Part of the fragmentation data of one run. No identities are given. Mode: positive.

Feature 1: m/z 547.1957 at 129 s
strong (>30%): 337.105
medium (5-30%): 233.074 338.109
weak (<5%): 233.152 234.074 235.097 329.106 331.110 337.009 339.109 351.988 365.131 367.138 385.125

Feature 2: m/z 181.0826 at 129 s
strong (>30%): 153.085 159.931 163.014 165.094

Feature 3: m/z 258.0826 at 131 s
strong (>30%): 105.039 125.991 126.008 126.023 164.155 177.089 201.106 226.040 238.207 240.122 240.205 241.108 242.092 242.147

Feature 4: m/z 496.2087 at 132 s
strong (>30%): 185.085 337.099 338.112 347.134 494.176
medium (5-30%): 87.042 119.069 170.060 177.024 209.069 295.076 328.162 338.230 347.092

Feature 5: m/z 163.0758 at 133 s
strong (>30%): 163.076
medium (5-30%): 105.027

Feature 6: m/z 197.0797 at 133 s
strong (>30%): 197.078
medium (5-30%): 151.035 179.043 179.073 181.084
weak (<5%): 95.030 95.049 106.029 125.018 125.060 126.062 153.089 165.966 181.061

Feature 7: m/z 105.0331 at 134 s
strong (>30%): 105.031
medium (5-30%): 83.950
weak (<5%): 76.234

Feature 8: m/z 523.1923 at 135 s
strong (>30%): 337.103
medium (5-30%): 209.077 338.102
weak (<5%): 160.974 163.044 240.988 255.105 260.121 262.090 332.258 338.027 339.115 339.219 365.132

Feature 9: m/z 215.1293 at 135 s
strong (>30%): 99.041 139.000 139.081 155.059 164.078 173.066 181.079 188.122 196.129 197.116 198.120 198.155 199.153 207.019

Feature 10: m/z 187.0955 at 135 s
strong (>30%): 151.076 169.091 187.093
medium (5-30%): 95.085 97.028 105.069 113.048 123.037 123.075 139.139 140.079 141.087 154.059 183.031

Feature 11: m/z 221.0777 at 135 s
strong (>30%): 139.074 183.093 189.030 203.057 204.120 205.101 205.125 218.958
medium (5-30%): 161.063

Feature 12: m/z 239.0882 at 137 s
strong (>30%): 105.037 163.076 239.087
medium (5-30%): 101.062 118.094 129.085 137.063 159.080 164.077 177.062 194.081 209.092 233.028 235.001

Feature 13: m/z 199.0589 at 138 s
strong (>30%): 140.035 155.065 181.085 183.133
medium (5-30%): 95.055 96.052 123.071 125.023 134.093 154.094 167.038 173.081 181.113 183.106

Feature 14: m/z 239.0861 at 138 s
strong (>30%): 105.023 121.047 163.067 166.084 167.110 178.098 199.052 209.077 220.125
medium (5-30%): 164.161

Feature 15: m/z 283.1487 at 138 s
strong (>30%): 85.097 114.069 123.098 125.136 149.067 149.142 179.075 181.019 181.153 185.195 235.073 247.223 248.221 258.226

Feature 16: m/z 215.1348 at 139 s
strong (>30%): 85.041 105.023 109.064 139.071 151.076 155.109 170.151 171.151 180.061 182.124 184.128 197.049
medium (5-30%): 105.074 169.121

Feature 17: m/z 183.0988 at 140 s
strong (>30%): 183.098
medium (5-30%): 95.085 139.049 155.078 159.971 161.060 164.976 165.074 165.094 167.052 171.999

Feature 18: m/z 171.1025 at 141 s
strong (>30%): 95.084 125.096 128.107 141.085 142.116 143.109 143.972 153.021

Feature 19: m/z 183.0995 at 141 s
strong (>30%): 95.082 115.970 124.083 131.970 136.022 139.100 142.121 149.100 159.969 164.065 165.050 165.093 171.023 177.972

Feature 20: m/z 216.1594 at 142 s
strong (>30%): 170.155 216.162
medium (5-30%): 102.038 102.058 109.104 137.100 155.112 164.084 176.072 181.082 192.076 198.187 199.092 205.041

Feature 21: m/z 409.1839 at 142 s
strong (>30%): 209.084 409.185
medium (5-30%): 167.038 188.164 205.084 209.049 225.038 229.078 239.117 249.058 385.030 389.117 391.183 407.158

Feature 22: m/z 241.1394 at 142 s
strong (>30%): 241.138
medium (5-30%): 85.065 105.031 111.067 137.099 181.019 194.083 195.107 197.102 205.119 207.134 223.138 239.080
weak (<5%): 106.031

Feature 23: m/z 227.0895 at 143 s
strong (>30%): 181.047 227.089
medium (5-30%): 140.044 155.074 209.075 209.149 209.193
weak (<5%): 112.020 161.071 163.116 181.014 181.077 182.054 194.770

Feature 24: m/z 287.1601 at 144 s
strong (>30%): 85.016 86.056 95.087 125.059 127.083 163.110 196.060 210.115 215.222 242.163 251.120 253.130 264.132 270.219

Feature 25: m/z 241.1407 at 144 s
strong (>30%): 95.050 101.992 108.085 109.107 163.076 167.091 181.048 183.188 197.122 205.101 207.060 225.081 225.098 226.177

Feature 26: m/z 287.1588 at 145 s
strong (>30%): 287.160
medium (5-30%): 85.043 116.105 185.116 186.107 199.043 209.116 215.063 224.135 224.885 251.137 268.186 269.155 270.138

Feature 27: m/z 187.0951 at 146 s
strong (>30%): 95.080 123.078 141.093 187.093
medium (5-30%): 85.031 97.099 127.077 169.087

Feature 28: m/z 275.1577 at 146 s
strong (>30%): 275.162
medium (5-30%): 130.095 132.066 137.094 160.053 175.092 194.082 196.120 196.146 222.116 230.172 253.006 260.102 273.206

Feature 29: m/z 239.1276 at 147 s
strong (>30%): 163.077
medium (5-30%): 86.095 93.068 95.083 99.081 114.073 117.091 123.043 139.067 153.046 193.117 205.093 221.129 223.129

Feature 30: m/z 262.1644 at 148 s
strong (>30%): 262.164
medium (5-30%): 103.063 126.122 174.112 183.129 218.120 226.138 238.009 243.125 243.142
weak (<5%): 102.057 181.065 193.147 227.150

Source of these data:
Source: Homo sapiens
Acquired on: maXis
Sample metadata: method: reverse phase C18, positive ESI, maXis II; material: skin swab; treatment: decomposition of donor body outdoors; clinical group: deceased; extract: 80% methanol
Dataset: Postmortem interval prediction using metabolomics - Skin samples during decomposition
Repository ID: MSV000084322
